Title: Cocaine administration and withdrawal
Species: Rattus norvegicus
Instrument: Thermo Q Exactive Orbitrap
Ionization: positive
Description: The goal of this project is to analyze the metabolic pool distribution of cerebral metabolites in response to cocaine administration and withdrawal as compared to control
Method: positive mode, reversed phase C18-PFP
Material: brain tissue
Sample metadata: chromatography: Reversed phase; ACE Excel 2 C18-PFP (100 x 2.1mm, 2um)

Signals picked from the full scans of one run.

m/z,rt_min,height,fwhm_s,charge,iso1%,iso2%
625.2,6.00,1.0e6,2,1,26,5
623.2,6.00,1.0e6,2,-,-,-
625.9,6.00,3.1e5,3,-,-,-
802.2,6.00,1.7e5,3,-,-,-
896.9,6.00,1.4e5,2,-,-,-
409.4,6.00,1.2e5,4,-,-,-
394.5,6.00,7.2e5,3,-,-,-
503.2,6.00,3.2e5,3,1,35,-
426.3,6.00,1.9e5,2,-,-,-
505.3,6.00,1.9e5,2,1,48,-
507.3,6.00,1.3e5,2,1,44,20
207.9,6.02,2.7e5,3,-,-,-
200.9,6.02,1.6e5,9,-,-,-
173.0,6.03,1.3e6,4,-,-,-
174.9,6.03,7.8e5,4,-,-,-
198.9,6.03,2.9e5,20,-,-,-
176.1,6.03,1.8e5,4,-,-,-
268.7,6.03,1.4e5,17,-,-,-
204.8,6.04,1.5e6,4,1,20,-
328.7,6.04,6.6e5,3,1,36,-
330.7,6.04,5.9e5,3,1,19,-
326.7,6.04,5.8e5,3,-,-,-
204.1,6.04,3.2e5,2,-,-,-
161.0,6.04,3.0e5,2,-,-,-
332.7,6.04,2.8e5,3,1,26,-
328.1,6.04,1.4e5,3,-,-,-
206.8,6.04,8.0e5,4,-,-,-
208.7,6.04,6.0e5,3,1,7,-
177.0,6.04,4.7e5,4,-,-,-
288.6,6.04,2.5e5,2,-,-,-
256.8,6.04,1.9e5,5,1,25,-
262.8,6.04,1.3e5,2,-,-,-
820.4,6.13,2.9e5,10,1,60,24
846.4,6.13,1.7e5,12,1,75,27
666.2,6.13,1.2e5,5,1,58,-
608.4,6.14,1.8e5,14,1,54,-
369.4,6.14,1.2e5,12,-,-,-
690.1,6.15,3.0e5,12,1,53,19
411.0,6.15,1.2e5,4,-,-,-
338.4,6.17,1.2e5,2,1,25,-
